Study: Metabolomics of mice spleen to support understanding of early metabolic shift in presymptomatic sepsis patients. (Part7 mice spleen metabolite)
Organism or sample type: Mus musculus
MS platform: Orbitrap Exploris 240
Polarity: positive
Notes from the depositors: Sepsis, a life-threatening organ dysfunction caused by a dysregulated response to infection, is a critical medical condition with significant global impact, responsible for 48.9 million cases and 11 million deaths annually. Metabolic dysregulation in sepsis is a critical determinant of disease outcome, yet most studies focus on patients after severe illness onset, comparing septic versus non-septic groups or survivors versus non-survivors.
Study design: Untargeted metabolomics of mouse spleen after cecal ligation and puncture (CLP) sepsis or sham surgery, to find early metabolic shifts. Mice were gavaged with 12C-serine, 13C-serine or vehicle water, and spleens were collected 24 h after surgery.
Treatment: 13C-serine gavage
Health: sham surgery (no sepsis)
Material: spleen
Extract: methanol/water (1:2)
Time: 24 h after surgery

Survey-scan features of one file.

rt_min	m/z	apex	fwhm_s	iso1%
5.51	219.134	3.2e6	3	11
5.53	174.136	8.6e7	3	9
5.53	274.212	5.5e7	3	13
5.53	127.050	3.0e7	3	7
5.53	265.079	2.7e7	3	11
5.53	128.131	2.4e7	3	8
5.53	231.134	8.4e6	3	12
5.53	243.098	7.7e6	3	12
5.53	173.130	5.9e6	3	-
5.53	127.125	5.6e6	3	-
5.53	507.170	4.8e6	3	23
5.53	416.227	3.6e6	3	22
5.53	485.188	3.0e6	3	31
5.54	221.095	6.8e6	3	8
5.54	232.154	3.9e6	3	11
5.55	322.187	1.1e7	3	16
5.56	233.150	1.6e7	3	11
5.56	373.281	5.0e6	3	18
5.56	121.084	4.3e6	2	5
5.57	166.086	1.2e8	3	10
5.57	120.081	7.1e7	3	9
5.57	331.234	1.8e7	3	16
5.57	188.068	3.3e6	3	-
5.57	149.060	3.1e6	3	12
5.58	697.327	3.1e6	3	36
5.59	249.127	3.3e7	3	10
5.59	776.048	3.2e6	3	-
5.59	436.256	3.0e6	3	23
5.60	775.647	6.8e6	3	7
5.60	555.307	6.8e6	3	62
5.60	775.446	6.5e6	3	13
5.60	775.847	5.2e6	3	-
5.61	487.324	6.5e7	3	26
5.61	288.192	7.4e6	3	13
5.61	509.306	3.7e6	3	24
5.62	232.154	1.1e7	3	12
5.62	260.160	5.0e6	3	11
5.64	302.219	2.5e7	3	13
5.64	203.139	9.6e6	3	9
5.64	243.183	6.4e6	3	27
